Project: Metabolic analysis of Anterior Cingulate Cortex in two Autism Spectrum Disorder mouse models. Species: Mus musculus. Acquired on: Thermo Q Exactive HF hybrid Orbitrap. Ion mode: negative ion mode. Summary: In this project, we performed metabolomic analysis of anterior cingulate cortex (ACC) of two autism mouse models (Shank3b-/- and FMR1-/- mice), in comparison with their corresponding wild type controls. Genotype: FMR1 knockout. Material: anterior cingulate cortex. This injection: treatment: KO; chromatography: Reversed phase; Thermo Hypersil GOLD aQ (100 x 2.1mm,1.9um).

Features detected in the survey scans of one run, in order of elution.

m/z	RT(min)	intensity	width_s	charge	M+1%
115.916	11.18	1.7e5	6	-	-
315.176	11.19	4.4e5	4	1	18
173.119	11.19	1.4e5	11	-	-
115.897	11.20	2.8e5	3	-	-
209.155	11.21	1.3e5	3	-	-
116.933	11.21	1.7e5	9	-	-
299.027	11.21	1.2e5	4	-	-
115.916	11.23	1.7e5	10	-	-
279.128	11.24	1.3e5	7	-	-
212.076	11.25	6.4e5	5	-	-
369.229	11.25	7.1e5	5	1	23
115.944	11.25	3.5e5	5	-	-
116.952	11.25	2.1e5	10	-	-
391.181	11.26	1.5e5	7	-	-
383.244	11.26	1.4e5	3	-	-
323.235	11.27	2.0e5	4	-	-
383.256	11.28	2.2e5	4	-	-
1341.680	11.29	2.0e5	5	2	90
115.898	11.29	3.4e5	1	-	-
1341.431	11.30	1.2e5	3	-	-
115.899	11.31	3.5e5	2	-	-
1341.931	11.31	1.8e5	5	-	-
116.952	11.32	2.0e5	3	-	-
315.197	11.33	6.0e5	4	1	23
333.208	11.34	6.4e5	4	1	25
115.924	11.34	2.3e5	5	-	-
283.192	11.35	1.2e5	12	-	-
641.316	11.35	2.2e5	4	-	-
116.907	11.35	1.7e5	3	-	-
115.916	11.35	1.5e5	8	-	-
1070.532	11.36	1.3e5	5	-	-
1069.531	11.36	4.3e5	5	3	100
257.176	11.36	2.6e5	6	-	-
215.166	11.37	3.4e5	4	-	-
641.516	11.37	2.0e5	5	-	-
1069.196	11.38	2.7e5	6	1	96
115.899	11.38	3.4e5	5	-	-
893.476	11.38	1.2e5	4	-	-
329.234	11.40	3.7e5	5	1	22
115.943	11.41	3.1e5	4	-	-
115.916	11.42	1.7e5	11	-	-
115.898	11.44	3.5e5	9	-	-
116.906	11.44	2.1e5	11	-	-
160.899	11.44	1.3e5	14	-	-
189.129	11.48	7.6e5	4	1	15
271.207	11.48	5.0e5	3	1	23
451.144	11.49	2.8e5	3	1	30
251.129	11.49	2.8e5	4	1	16
115.927	11.50	1.5e5	2	-	-
115.916	11.51	1.6e5	11	-	-
269.176	11.51	1.2e5	6	-	-
388.271	11.51	2.1e5	12	-	-
993.953	11.51	1.2e5	3	-	-
115.944	11.52	3.4e5	8	-	-
241.088	11.52	2.6e5	4	-	-
160.973	11.52	1.2e5	24	-	-
383.245	11.52	3.7e5	3	1	23
116.952	11.52	2.0e5	6	-	-
227.166	11.53	2.0e5	6	-	-
173.028	11.54	1.7e5	166	-	-
175.021	11.54	4.3e5	327	-	-
269.086	11.54	2.7e5	3	1	14
115.899	11.56	3.4e5	4	-	-
116.906	11.56	2.1e5	4	-	-
162.940	11.57	1.3e5	209	-	-
240.161	11.59	7.1e5	14	-	-
115.917	11.59	1.3e5	4	-	-
115.944	11.60	3.6e5	6	-	-
187.134	11.61	4.7e5	4	1	11
1402.720	11.61	3.0e5	6	1	106
115.925	11.62	2.1e5	12	-	-
934.977	11.62	1.4e5	6	3	121
1122.974	11.62	1.4e5	5	-	-
1122.375	11.62	2.2e5	6	-	-
1122.574	11.63	2.3e5	6	-	-
1403.220	11.64	4.9e5	6	-	-
1402.970	11.64	4.4e5	5	2	108
1121.973	11.64	1.4e5	5	-	-
990.189	11.64	1.2e5	6	-	-
1402.466	11.64	1.2e5	5	-	-
287.223	11.64	1.4e5	9	-	-
251.166	11.65	3.0e5	4	1	16
1122.175	11.65	2.5e5	5	-	-
116.952	11.65	2.0e5	3	-	-
231.939	11.66	2.4e5	152	-	-
115.916	11.66	1.7e5	8	-	-
989.921	11.66	1.2e5	3	3	122
1404.221	11.66	1.2e5	5	-	-
990.052	11.67	1.5e5	3	-	-
217.962	11.67	2.6e5	275	-	-
1060.916	11.67	1.6e5	3	-	-
155.108	11.68	1.3e5	6	-	-
115.944	11.68	3.6e5	10	-	-
323.154	11.68	1.3e5	4	-	-
199.134	11.69	2.1e5	5	-	-
115.916	11.69	1.7e5	6	-	-
990.123	11.69	1.3e5	3	-	-
370.070	11.69	2.4e5	4	2	50
241.145	11.70	3.4e5	18	-	-
115.898	11.70	3.3e5	5	-	-
1060.846	11.70	1.2e5	2	-	-
933.098	11.70	1.2e5	5	-	-
245.955	11.71	2.1e5	106	-	-
593.132	11.72	2.8e5	4	1	37
599.314	11.72	1.4e5	5	-	-
377.201	11.73	4.3e5	13	-	-
405.229	11.73	1.2e5	5	-	-
329.191	11.74	3.9e5	4	1	20
160.898	11.74	1.2e5	7	-	-
1203.611	11.78	2.2e5	4	2	134
802.073	11.78	1.7e5	4	3	147
339.230	11.78	1.3e5	6	-	-
115.944	11.78	3.4e5	6	-	-
116.952	11.79	2.0e5	6	-	-
115.899	11.81	3.2e5	8	-	-
445.188	11.81	3.3e5	4	1	27
115.942	11.82	2.5e5	1	-	-
160.899	11.85	1.2e5	24	-	-
201.150	11.86	1.9e5	3	-	-
115.944	11.86	3.3e5	6	-	-
116.952	11.86	2.1e5	6	-	-
115.916	11.86	1.8e5	12	-	-
218.853	11.87	2.9e5	66	-	-
228.946	11.88	2.7e5	129	-	-
524.245	11.88	1.3e5	4	-	-
351.219	11.89	8.0e5	9	1	24
221.155	11.89	1.1e6	3	1	15
393.102	11.89	3.0e5	4	1	27
116.907	11.89	1.9e5	7	-	-
220.147	11.90	4.7e5	3	-	-
1403.214	11.90	1.5e5	4	-	-
213.150	11.90	1.7e5	5	-	-
239.130	11.92	6.2e5	3	1	15
195.139	11.92	6.2e5	3	1	14
249.150	11.92	1.5e5	4	-	-
271.192	11.93	2.1e5	5	-	-
315.197	11.93	7.0e5	4	1	24
271.207	11.93	1.3e5	4	-	-
333.208	11.94	7.3e5	4	1	21
233.119	11.94	2.8e5	4	-	-
189.129	11.94	1.4e5	4	-	-
309.171	11.95	1.4e5	4	-	-
115.898	11.96	3.8e5	4	-	-
116.905	11.96	2.1e5	8	-	-
299.777	11.96	1.6e5	58	-	-
260.861	11.97	4.5e5	70	-	-
274.877	11.97	2.3e5	50	-	-
229.182	11.97	2.1e5	4	-	-
506.197	11.98	6.6e5	4	1	33
353.234	11.98	4.2e5	6	1	25
420.252	11.98	3.2e5	4	1	24
601.329	11.98	2.2e5	8	-	-
128.950	11.98	1.9e5	18	-	-
115.943	11.98	4.2e5	4	1	12
160.939	11.98	3.1e5	3	-	-
242.851	11.98	3.1e5	64	-	-
349.203	11.98	2.5e5	5	1	21
116.951	11.98	2.3e5	7	-	-
119.925	11.98	2.0e5	152	-	-
115.916	11.98	1.9e5	12	-	-
377.234	11.99	1.7e5	4	-	-
222.023	11.99	1.6e5	73	-	-
270.208	12.00	2.8e5	3	-	-
234.820	12.00	1.4e5	69	-	-
377.201	12.00	6.7e5	4	1	21
279.128	12.00	1.4e5	7	-	-
187.134	12.01	1.8e5	10	-	-
202.950	12.02	1.7e5	190	-	-
316.780	12.02	8.2e5	60	-	-
317.780	12.02	3.0e5	49	-	-
314.785	12.02	1.4e5	46	-	-
197.023	12.03	1.5e5	92	-	-
344.880	12.04	1.5e5	38	-	-
375.219	12.04	1.4e5	16	-	-
245.176	12.05	2.6e5	4	-	-
319.065	12.05	1.7e5	56	-	-
223.019	12.05	1.6e5	80	-	-
214.860	12.06	6.2e5	76	-	-
283.192	12.06	2.9e5	7	1	19
136.892	12.06	1.1e6	152	-	-
325.149	12.06	4.5e5	9	1	21
562.126	12.06	2.0e5	4	1	40
137.892	12.06	1.3e5	102	-	-
259.050	12.06	1.3e5	70	-	-
585.018	12.07	3.4e5	4	1	42
265.109	12.07	2.3e5	5	-	-
498.181	12.07	2.0e5	4	-	-
132.901	12.07	1.9e5	98	-	-
321.058	12.07	1.6e5	52	-	-
485.092	12.08	6.6e5	4	1	33
111.297	12.08	6.0e5	5	-	-
115.899	12.08	3.7e5	10	-	-
555.096	12.08	3.7e5	5	1	41
611.014	12.08	2.6e5	5	1	52
499.177	12.08	2.4e5	4	-	-
111.548	12.08	1.6e5	5	-	-
511.089	12.08	5.6e5	5	1	35
111.300	12.08	2.5e5	5	-	-
599.103	12.08	2.0e5	5	1	40
421.144	12.08	1.9e5	4	-	-
554.099	12.08	1.8e5	4	-	-
457.205	12.08	1.5e5	5	-	-
598.107	12.08	1.4e5	5	-	-
413.249	12.08	1.2e5	11	-	-
141.929	12.09	9.2e5	250	-	-
135.895	12.09	4.2e5	153	-	-
140.931	12.09	2.0e5	213	-	-
510.092	12.09	1.3e5	5	-	-
244.955	12.10	1.0e6	106	-	-
203.946	12.10	9.8e5	261	-	-
243.959	12.10	8.4e5	103	-	-
218.959	12.10	5.2e5	269	-	-
249.117	12.10	2.7e5	3	-	-
205.943	12.10	2.7e5	230	-	-
162.935	12.10	2.3e5	185	-	-
288.035	12.10	1.9e5	71	-	-
259.865	12.10	1.4e5	66	-	-
144.924	12.10	1.3e5	207	-	-
241.181	12.10	4.9e5	5	1	15
115.945	12.10	3.2e5	11	-	-
176.020	12.10	2.3e5	232	-	-
287.039	12.10	1.7e5	45	-	-
196.026	12.10	1.5e5	60	-	-
258.865	12.10	1.5e5	104	-	-
229.943	12.11	9.8e5	148	-	-
143.925	12.11	4.4e5	214	-	-
265.031	12.11	3.6e5	71	-	-
297.048	12.11	3.0e5	5	-	-
543.298	12.12	3.1e5	4	1	36
278.050	12.12	1.3e5	63	-	-
309.172	12.13	3.5e5	4	-	-
331.250	12.13	2.4e5	4	-	-
238.038	12.13	1.4e5	79	-	-
334.084	12.13	3.9e5	4	-	-
333.087	12.13	3.4e5	4	-	-
239.127	12.13	2.5e5	4	-	-
335.081	12.13	1.2e5	3	-	-
161.936	12.14	1.1e6	432	-	-
199.852	12.14	3.9e5	149	-	-
308.041	12.14	1.6e5	53	-	-
223.135	12.14	1.4e5	5	-	-
287.224	12.15	8.5e5	4	1	17
215.166	12.15	2.0e5	4	-	-
115.928	12.15	1.4e5	10	-	-
353.234	12.16	3.9e5	5	1	22
283.102	12.16	3.1e5	3	-	-
1165.044	12.17	1.9e5	5	2	87
776.359	12.17	1.3e5	4	-	-
381.265	12.18	1.6e5	5	-	-
351.218	12.19	4.3e5	10	1	28
235.039	12.19	2.8e5	49	-	-
306.046	12.20	1.0e6	74	-	-
240.059	12.20	3.1e5	4	-	-
305.050	12.21	7.7e5	76	-	-
307.042	12.21	6.6e5	77	-	-
241.057	12.21	2.9e5	4	-	-
1032.490	12.21	1.2e5	5	-	-
224.028	12.21	5.7e5	4	-	-
225.026	12.21	4.7e5	4	-	-
601.329	12.21	2.3e5	6	1	32
209.119	12.21	1.4e5	6	-	-
289.032	12.21	1.4e5	48	-	-
304.053	12.22	3.5e5	66	-	-
377.201	12.22	1.5e5	6	-	-
454.228	12.22	2.4e5	4	1	32
169.124	12.22	1.5e5	6	-	-
150.024	12.22	1.5e5	128	-	-
211.135	12.23	2.5e5	4	-	-
190.075	12.23	1.9e5	46	-	-
203.035	12.23	1.3e5	86	-	-
191.072	12.23	2.5e5	53	-	-
242.962	12.23	2.2e5	97	-	-
320.061	12.24	2.3e5	58	-	-
257.974	12.24	1.8e5	57	-	-
258.970	12.25	2.4e5	58	-	-
323.154	12.25	1.2e5	3	-	-
275.058	12.25	4.5e5	147	-	-
173.955	12.25	4.5e5	179	-	-
227.166	12.25	1.2e5	5	-	-
175.952	12.26	2.0e5	177	-	-
148.028	12.26	1.4e5	74	-	-
174.025	12.27	4.1e5	304	-	-
195.027	12.27	2.0e5	177	-	-
241.182	12.27	1.8e5	4	-	-
274.062	12.27	1.5e5	46	-	-
891.555	12.27	1.4e5	3	-	-
245.067	12.27	1.2e5	4	-	-
115.898	12.28	4.7e5	4	-	-
297.048	12.28	2.5e5	4	-	-
307.159	12.28	2.3e5	4	-	-
188.040	12.28	1.7e5	111	-	-
208.922	12.29	1.9e5	16	-	-
132.013	12.29	1.7e5	39	-	-
201.150	12.29	1.6e5	2	-	-
996.559	12.29	1.6e5	3	-	-
996.736	12.29	1.5e5	3	-	-
938.145	12.29	4.4e5	7	-	-
801.032	12.29	2.9e5	6	-	-
937.865	12.29	2.9e5	6	-	-
1055.161	12.29	1.6e5	2	2	150
1054.288	12.29	1.5e5	3	-	-
996.502	12.29	1.3e5	2	-	-
1048.547	12.30	3.8e5	6	-	-
989.041	12.30	3.0e5	4	-	-
996.619	12.30	2.9e5	8	-	-
1206.329	12.30	2.7e5	4	-	-
1299.200	12.30	2.6e5	7	-	-
1048.611	12.30	2.6e5	4	-	-
934.593	12.30	2.5e5	9	-	-
885.982	12.30	2.4e5	8	-	-
1198.413	12.30	2.2e5	6	-	-
838.437	12.30	7.2e5	4	-	-
1202.337	12.30	6.6e5	5	-	-
938.257	12.30	4.4e5	6	-	-
445.188	12.30	4.3e5	5	-	-
841.133	12.30	4.2e5	6	-	-
882.935	12.30	3.9e5	6	-	-
1048.171	12.30	3.5e5	5	-	-
798.748	12.30	3.1e5	4	-	-
1058.972	12.30	3.1e5	8	-	-
1122.446	12.30	3.1e5	5	-	-
1202.552	12.30	2.9e5	5	-	-
843.979	12.30	2.5e5	5	-	-
133.010	12.30	2.5e5	30	-	-
844.381	12.30	2.4e5	2	-	-
1125.570	12.30	2.3e5	3	-	-
764.711	12.30	1.9e5	6	-	-
992.096	12.30	1.8e5	3	-	-
1054.102	12.30	1.8e5	6	-	-
993.329	12.31	5.2e5	5	-	-
1055.539	12.31	5.1e5	5	-	-
1121.979	12.31	5.0e5	4	3	133
993.447	12.31	5.0e5	4	-	-
841.533	12.31	3.8e5	5	-	-
133.924	12.31	3.8e5	8	-	-
801.173	12.31	3.7e5	4	-	-
838.687	12.31	3.5e5	4	-	-
1055.727	12.31	3.4e5	6	-	-
931.986	12.31	3.3e5	4	-	-
1294.974	12.31	3.3e5	4	-	-
379.217	12.31	3.3e5	5	-	-
986.338	12.31	3.2e5	3	-	-
1118.249	12.31	3.2e5	4	-	-
798.465	12.31	3.1e5	4	-	-
993.152	12.31	3.0e5	9	-	-
1118.453	12.31	2.9e5	4	-	-
1051.604	12.31	2.8e5	5	2	164
801.364	12.31	2.7e5	6	-	-
101.925	12.31	2.6e5	130	-	-
1129.635	12.31	2.4e5	5	-	-
153.016	12.31	2.4e5	22	-	-
309.208	12.31	2.3e5	7	-	-
1201.976	12.31	2.2e5	5	2	157
988.862	12.31	2.1e5	3	-	-
839.084	12.31	1.9e5	3	-	-
1295.054	12.31	1.8e5	3	-	-
1202.691	12.31	1.8e5	3	-	-
220.036	12.31	1.5e5	11	-	-
1402.975	12.31	1.4e5	3	-	-
993.683	12.31	1.3e5	7	-	-
882.724	12.32	1.0e6	3	-	-
934.871	12.32	8.8e5	6	-	-
989.863	12.32	8.0e5	3	-	-
841.233	12.32	7.6e5	4	-	-
885.561	12.32	7.5e5	6	-	-
934.815	12.32	7.5e5	5	-	-
931.653	12.32	7.0e5	4	-	-
934.759	12.32	7.0e5	5	3	85
1051.855	12.32	6.8e5	4	-	-
986.574	12.32	6.6e5	3	-	-
1051.980	12.32	6.5e5	4	-	-
801.222	12.32	6.4e5	5	-	-
986.751	12.32	6.0e5	3	-	-
841.433	12.32	5.9e5	2	-	-
938.089	12.32	5.8e5	4	-	-
986.454	12.32	5.6e5	4	-	-
882.618	12.32	5.3e5	4	-	-
989.804	12.32	5.3e5	6	-	-
934.703	12.32	5.3e5	4	3	218
986.514	12.32	5.1e5	4	-	-
1048.485	12.32	5.1e5	3	-	-
935.148	12.32	4.7e5	6	-	-
937.977	12.32	4.6e5	6	-	-
1125.774	12.32	4.6e5	3	-	-
993.212	12.32	4.5e5	5	-	-
937.812	12.32	4.4e5	4	-	-
798.560	12.32	4.3e5	4	-	-
1202.047	12.32	4.1e5	2	-	-
838.287	12.32	4.0e5	4	-	-
993.095	12.32	4.0e5	8	-	-
1125.977	12.32	3.6e5	3	-	-
1206.545	12.32	3.6e5	7	-	-
986.395	12.32	3.3e5	3	-	-
1125.707	12.32	3.3e5	7	-	-
1202.123	12.32	3.2e5	6	-	-
993.565	12.32	3.1e5	6	-	-
941.196	12.32	3.1e5	4	-	-
885.350	12.32	3.0e5	5	-	-
885.404	12.32	2.9e5	6	-	-
1121.845	12.32	2.9e5	7	-	-
